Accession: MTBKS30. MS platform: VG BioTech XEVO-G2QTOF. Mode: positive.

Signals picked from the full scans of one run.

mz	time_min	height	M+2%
91.504	9.34	2.3e2	-
158.965	9.34	1.9e2	-
381.076	9.34	1.1e2	-
326.377	9.34	2.6e2	-
153.123	9.34	1.5e2	-
355.097	9.34	1.4e2	-
156.991	9.35	1.9e2	-
128.104	9.35	1.8e2	-
520.326	9.35	1.2e2	-
131.533	9.35	1.9e2	-
156.987	9.35	1.3e2	-
102.035	9.35	1.2e2	-
251.141	9.36	2.4e2	-
188.957	9.36	2.0e2	-
143.958	9.36	1.5e2	-
182.961	9.36	1.1e2	-
648.203	9.37	1.1e2	-
110.020	9.39	3.0e2	-
449.112	9.39	1.2e2	-
112.518	9.39	3.5e2	-
141.982	9.39	1.9e2	-
284.908	9.39	1.5e2	-
623.248	9.39	1.5e2	-
158.960	9.40	2.4e2	-
284.915	9.40	1.3e2	-
85.077	9.40	1.3e2	-
148.060	9.40	1.8e2	-
223.994	9.40	1.3e2	-
160.102	9.40	1.2e2	-
158.117	9.43	1.2e2	-
130.052	9.43	2.4e2	-
94.045	9.43	1.4e2	-
158.964	9.44	2.8e2	-
171.149	9.44	1.4e2	-
163.039	9.45	2.9e2	-
623.271	9.45	1.1e2	-
279.226	9.46	2.0e2	-
255.233	9.46	2.0e2	-
381.081	9.46	1.8e2	-
224.161	9.46	1.6e2	-
131.534	9.46	1.8e2	-
142.117	9.46	1.4e2	-
147.079	9.47	1.4e2	-
284.914	9.47	1.4e2	-
153.128	9.47	1.2e2	-
297.245	9.47	1.1e2	-
190.959	9.47	1.5e2	-
224.167	9.48	2.2e2	-
255.230	9.48	2.2e2	-
186.980	9.48	3.3e2	-
148.058	9.48	1.2e2	-
509.180	9.49	1.2e2	-
114.016	9.49	1.2e2	-
85.077	9.49	1.1e2	-
94.045	9.49	1.5e2	-
128.108	9.49	1.4e2	-
156.990	9.49	1.6e2	-
190.955	9.49	1.5e2	-
101.071	9.49	1.4e2	-
342.299	9.49	1.1e2	-
130.049	9.50	2.9e2	-
102.034	9.50	1.4e2	-
149.931	9.50	1.4e2	-
160.096	9.50	1.1e2	-
89.007	9.50	1.1e2	-
223.988	9.50	1.9e2	-
188.959	9.50	1.4e2	-
279.227	9.51	1.9e2	-
281.246	9.51	2.5e2	-
143.959	9.52	1.5e2	-
163.042	9.53	1.9e2	-
158.962	9.53	1.7e2	-
115.962	9.53	1.1e2	-
128.105	9.53	1.6e2	-
186.957	9.53	1.1e2	-
284.913	9.53	1.2e2	-
190.958	9.54	1.9e2	-
158.958	9.54	1.6e2	-
195.994	9.54	1.5e2	-
281.239	9.54	1.1e2	-
112.522	9.55	2.3e2	-
160.985	9.55	1.3e2	-
227.204	9.55	1.1e2	-
648.218	9.55	1.1e2	-
114.015	9.55	1.1e2	-
151.034	9.55	1.1e2	-
163.038	9.55	2.7e2	-
281.252	9.55	2.0e2	-
91.503	9.56	2.0e2	-
279.232	9.56	2.8e2	-
297.235	9.57	1.2e2	-
127.037	9.57	1.2e2	-
154.990	9.57	1.1e2	-
131.530	9.57	1.2e2	-
156.989	9.58	1.5e2	-
153.131	9.58	1.1e2	-
283.264	9.60	1.3e2	-
132.531	9.60	1.1e2	-
354.404	9.61	3.3e2	-
223.986	9.61	2.4e2	-
140.993	9.61	2.3e2	-
224.163	9.61	2.0e2	-
131.534	9.61	1.9e2	-
158.964	9.61	1.8e2	-
128.107	9.61	1.6e2	-
91.007	9.61	1.2e2	-
142.123	9.62	4.2e2	-
94.044	9.62	2.6e2	-
114.016	9.62	1.8e2	-
147.930	9.62	1.6e2	-
171.149	9.62	1.3e2	-
101.069	9.62	1.4e2	-
449.108	9.62	1.2e2	-
186.984	9.63	2.7e2	-
140.996	9.63	1.9e2	-
91.504	9.63	2.6e2	-
223.989	9.63	2.2e2	-
99.512	9.63	1.2e2	-
116.069	9.64	1.1e2	-
147.931	9.64	1.6e2	-
355.103	9.64	1.1e2	-
110.019	9.65	2.9e2	-
130.044	9.65	1.6e2	-
255.231	9.65	2.9e2	-
128.106	9.65	2.3e2	-
141.980	9.65	1.4e2	-
251.144	9.65	1.3e2	-
190.952	9.65	1.3e2	-
220.539	9.65	1.2e2	-
224.161	9.66	2.2e2	-
283.267	9.66	1.5e2	-
182.959	9.66	1.1e2	-
158.963	9.67	1.7e2	-
188.955	9.67	1.1e2	-
91.504	9.67	2.6e2	-
163.038	9.68	1.6e2	-
176.089	9.68	1.6e2	-
109.520	9.68	1.2e2	-
147.074	9.68	1.1e2	-
112.521	9.69	2.4e2	-
160.096	9.69	2.0e2	-
114.016	9.69	1.7e2	-
102.032	9.69	1.2e2	-
279.238	9.69	1.2e2	-
149.928	9.69	1.2e2	-
112.515	9.70	2.7e2	-
110.021	9.70	2.6e2	-
113.015	9.70	2.2e2	-
188.958	9.70	1.6e2	-
165.979	9.70	1.2e2	-
158.961	9.71	1.9e2	-
354.402	9.71	1.7e2	-
158.985	9.71	1.1e2	-
186.981	9.71	4.3e2	-
279.226	9.71	1.8e2	-
163.036	9.71	2.4e2	-
251.138	9.71	1.5e2	-
140.992	9.71	1.3e2	-
178.991	9.72	1.1e2	-
195.993	9.73	1.4e2	-
281.244	9.73	2.2e2	-
284.915	9.73	1.1e2	-
128.106	9.73	1.9e2	-
381.076	9.73	1.4e2	-
149.932	9.74	1.1e2	-
255.229	9.74	2.9e2	-
190.957	9.74	1.4e2	-
151.033	9.74	1.2e2	-
255.233	9.75	2.9e2	-
113.013	9.75	2.1e2	-
182.960	9.75	1.3e2	-
251.133	9.75	1.4e2	-
256.233	9.75	1.1e2	-
114.014	9.77	1.2e2	-
279.230	9.78	1.5e2	-
139.984	9.79	3.0e2	-
131.532	9.79	2.0e2	-
223.986	9.79	1.8e2	-
148.060	9.79	1.6e2	-
255.238	9.79	1.1e2	-
132.531	9.79	1.3e2	-
381.079	9.79	1.3e2	-
149.929	9.79	1.2e2	-
101.071	9.80	1.4e2	-
151.036	9.80	1.1e2	-
128.105	9.80	2.2e2	-
91.502	9.81	2.7e2	-
277.178	9.81	1.7e2	-
284.909	9.81	1.2e2	-
111.519	9.82	3.4e2	-
496.342	9.82	3.1e2	-
186.981	9.82	3.4e2	-
176.090	9.82	1.4e2	-
163.040	9.83	3.5e2	-
130.050	9.83	2.3e2	-
281.248	9.83	1.8e2	-
110.021	9.83	1.8e2	-
113.017	9.84	4.1e2	-
255.234	9.84	3.9e2	-
111.525	9.84	1.9e2	-
148.062	9.84	1.3e2	-
399.260	9.84	1.2e2	-
139.988	9.84	4.4e2	-
195.995	9.84	1.9e2	-
91.007	9.84	1.6e2	-
140.991	9.84	1.5e2	-
163.038	9.85	3.3e2	-
281.243	9.85	1.5e2	-
381.084	9.85	1.4e2	-
91.505	9.85	2.4e2	-
160.100	9.85	1.9e2	-
182.959	9.85	1.2e2	-
182.989	9.85	1.1e2	-
496.343	9.86	2.9e2	-
156.990	9.86	2.1e2	-
147.929	9.86	1.3e2	-
91.502	9.86	3.5e2	-
195.988	9.86	1.6e2	-
140.996	9.87	2.4e2	-
449.110	9.87	1.8e2	-
283.261	9.87	1.6e2	-
251.139	9.87	2.9e2	-
90.502	9.87	2.6e2	-
255.229	9.87	2.8e2	-
496.335	9.88	2.8e2	-
141.981	9.88	2.1e2	-
132.532	9.88	1.6e2	-
128.105	9.89	1.9e2	-
130.051	9.89	1.6e2	-
190.958	9.89	1.6e2	-
151.033	9.89	1.5e2	-
102.034	9.89	1.2e2	-
284.913	9.89	1.4e2	-
156.986	9.89	1.3e2	-
160.093	9.90	1.2e2	-
283.268	9.90	1.2e2	-
158.960	9.90	2.2e2	-
91.505	9.90	2.0e2	-
251.143	9.90	1.7e2	-
297.244	9.90	1.2e2	-
112.517	9.91	3.9e2	-
279.235	9.91	1.4e2	-
281.251	9.91	1.4e2	-
101.068	9.91	1.1e2	-
176.091	9.91	1.3e2	-
114.015	9.91	1.3e2	-
251.139	9.92	2.2e2	-
149.930	9.92	1.3e2	-
186.980	9.92	2.9e2	-
449.118	9.93	1.1e2	-
91.501	9.95	2.8e2	-
131.533	9.95	2.3e2	-
283.267	9.95	2.1e2	-
182.963	9.95	1.5e2	-
281.238	9.95	1.1e2	-
130.050	9.95	2.0e2	-
99.513	9.95	1.4e2	-
188.960	9.95	1.2e2	-
91.504	9.96	2.6e2	-
355.101	9.96	2.1e2	-
147.932	9.96	1.6e2	-
190.956	9.96	1.4e2	-
224.169	9.96	1.3e2	-
153.125	9.96	1.1e2	-
148.058	9.97	1.7e2	-
128.104	9.97	1.8e2	-
281.246	9.97	1.5e2	-
156.991	9.97	1.4e2	-
283.259	9.97	1.4e2	-
158.958	9.97	1.3e2	-
195.990	9.97	1.1e2	-
142.121	9.98	4.1e2	-
284.906	9.98	1.9e2	-
171.148	9.98	1.6e2	-
182.968	9.99	1.4e2	-
186.978	9.99	2.6e2	-
160.983	9.99	1.8e2	-
279.232	9.99	1.8e2	-
91.500	9.99	1.6e2	-
94.045	10.00	2.0e2	-
223.982	10.00	1.2e2	-
147.077	10.01	1.2e2	-
153.129	10.01	1.3e2	-
112.516	10.01	2.5e2	-
224.167	10.01	1.8e2	-
195.998	10.01	1.4e2	-
158.965	10.02	2.0e2	-
176.087	10.02	1.8e2	-
151.033	10.02	1.3e2	-
284.903	10.02	1.2e2	-
99.512	10.02	1.1e2	-
160.098	10.02	1.1e2	-
381.071	10.03	1.5e2	-
148.059	10.03	1.6e2	-
160.094	10.03	1.5e2	-
188.953	10.03	1.4e2	-
176.093	10.03	2.3e2	-
648.226	10.03	1.8e2	-
182.963	10.03	1.4e2	-
188.958	10.03	1.2e2	-
94.045	10.04	2.4e2	-
116.069	10.04	1.1e2	-
286.906	10.04	1.2e2	-
141.981	10.05	1.9e2	-
158.959	10.05	1.7e2	-
317.114	10.05	1.3e2	-
143.957	10.05	1.2e2	-
171.146	10.05	1.2e2	-
156.988	10.05	2.1e2	-
91.501	10.05	1.7e2	-
281.245	10.05	1.3e2	-
90.505	10.06	4.4e2	-
102.034	10.06	1.3e2	-
220.537	10.06	1.2e2	-
251.139	10.06	2.0e2	-
141.984	10.07	2.8e2	-
142.991	10.07	1.1e2	-
449.102	10.07	1.5e2	-
109.522	10.07	1.2e2	-
279.236	10.07	1.1e2	-
283.266	10.07	2.2e2	-
130.050	10.08	2.6e2	-
110.020	10.08	2.1e2	-
148.061	10.08	1.8e2	-
156.992	10.08	1.7e2	-
284.910	10.08	1.5e2	-
202.180	10.08	1.2e2	-
99.511	10.08	1.2e2	-
131.533	10.09	3.1e2	-
255.232	10.09	1.8e2	-
149.929	10.09	1.7e2	-
381.078	10.09	1.4e2	-
648.219	10.09	1.4e2	-
178.990	10.09	1.7e2	-
190.957	10.10	1.1e2	-
147.076	10.12	1.4e2	-
153.127	10.12	1.2e2	-
163.041	10.13	2.5e2	-
279.230	10.13	2.3e2	-
132.533	10.13	1.3e2	-
112.518	10.13	3.9e2	-
160.097	10.13	1.7e2	-
188.955	10.13	1.5e2	-
151.036	10.13	1.2e2	-
127.038	10.14	1.9e2	-
109.522	10.14	1.1e2	-
251.136	10.14	1.9e2	-
224.171	10.15	1.7e2	-
116.069	10.15	1.2e2	-
102.035	10.15	1.2e2	-
156.989	10.15	1.9e2	-
251.145	10.15	1.6e2	-
91.503	10.15	2.6e2	-
147.075	10.16	1.7e2	-
355.110	10.16	1.4e2	-
94.048	10.16	1.2e2	-
223.991	10.16	3.0e2	-
149.932	10.16	1.7e2	-
148.062	10.16	1.4e2	-
149.026	10.17	3.1e2	-
158.961	10.17	1.4e2	-
147.930	10.17	1.3e2	-
143.959	10.17	1.5e2	-
148.057	10.17	1.3e2	-
153.129	10.17	1.2e2	-
283.266	10.18	3.9e2	-
182.966	10.18	1.4e2	-
140.990	10.18	1.1e2	-
182.962	10.19	2.2e2	-
255.234	10.19	1.6e2	-
176.092	10.19	1.7e2	-
156.992	10.20	2.0e2	-
85.077	10.20	1.4e2	-
130.051	10.20	2.5e2	-
186.980	10.21	3.8e2	-
163.038	10.21	3.4e2	-
251.141	10.21	3.0e2	-
139.986	10.21	4.3e2	-
160.093	10.21	1.9e2	-
449.108	10.21	1.3e2	-
178.987	10.21	1.1e2	-
128.106	10.21	3.3e2	-
110.019	10.21	2.4e2	-
130.049	10.22	2.8e2	-
132.531	10.22	1.4e2	-
648.215	10.23	1.9e2	-
188.958	10.23	1.8e2	-
284.912	10.23	2.2e2	-
148.062	10.23	2.1e2	-
171.150	10.23	1.6e2	-
297.245	10.24	1.6e2	-
160.098	10.24	2.2e2	-
156.989	10.24	1.2e2	-
163.036	10.25	2.9e2	-
251.138	10.25	2.4e2	-
94.045	10.25	1.9e2	-
158.962	10.25	1.4e2	-
176.093	10.25	1.3e2	-
465.169	10.25	1.5e2	-
113.016	10.27	3.7e2	-
